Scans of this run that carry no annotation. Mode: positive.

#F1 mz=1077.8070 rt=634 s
strong (>30%): 195.037 1077.793
weak (<5%): 116.969 883.763

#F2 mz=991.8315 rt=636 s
strong (>30%): 931.723 991.836
medium (5-30%): 577.512 932.710
weak (<5%): 551.488 933.785

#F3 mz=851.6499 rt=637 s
strong (>30%): 551.500 552.503 577.515 578.519
medium (5-30%): 549.486 550.489 580.535 606.551
weak (<5%): 239.237 579.533 834.758 849.048

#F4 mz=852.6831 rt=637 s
strong (>30%): 552.505 553.508 577.517 578.520 579.522
medium (5-30%): 551.500
weak (<5%): 550.489 607.553 835.762

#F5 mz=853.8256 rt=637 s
strong (>30%): 552.503 553.506 554.510 578.519 579.523 580.526
medium (5-30%): 551.495 577.514
weak (<5%): 836.767

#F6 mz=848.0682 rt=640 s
strong (>30%): 549.489 550.482 575.497
medium (5-30%): 547.463 548.448 548.472 548.512 549.533 550.525 551.498 565.511 573.488 574.487 574.584 576.501 577.517 588.540 601.509 602.517 603.535 830.737 830.862

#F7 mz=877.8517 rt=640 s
strong (>30%): 576.504 577.514 578.518 603.530 604.534
medium (5-30%): 265.253 575.501 579.531 580.533 606.547 860.773 874.983
weak (<5%): 266.257

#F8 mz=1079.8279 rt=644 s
strong (>30%): 195.036 1079.814
weak (<5%): 116.968

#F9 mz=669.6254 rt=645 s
strong (>30%): 370.354 371.358 372.360 669.625
medium (5-30%): 369.351

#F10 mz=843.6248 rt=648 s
strong (>30%): 195.036
medium (5-30%): 587.546 843.615
weak (<5%): 116.968 184.072 785.579

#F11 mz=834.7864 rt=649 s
strong (>30%): 537.522 561.521 834.787
medium (5-30%): 535.505 563.540 575.502 817.760
weak (<5%): 577.517 589.559 775.601

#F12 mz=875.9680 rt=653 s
strong (>30%): 575.503 576.502 577.516 578.522 601.518 602.522
medium (5-30%): 604.533 858.761

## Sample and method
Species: Homo sapiens
Clinical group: healthy control
Method: positive mode QTOF
Material: fasted plasma
Title: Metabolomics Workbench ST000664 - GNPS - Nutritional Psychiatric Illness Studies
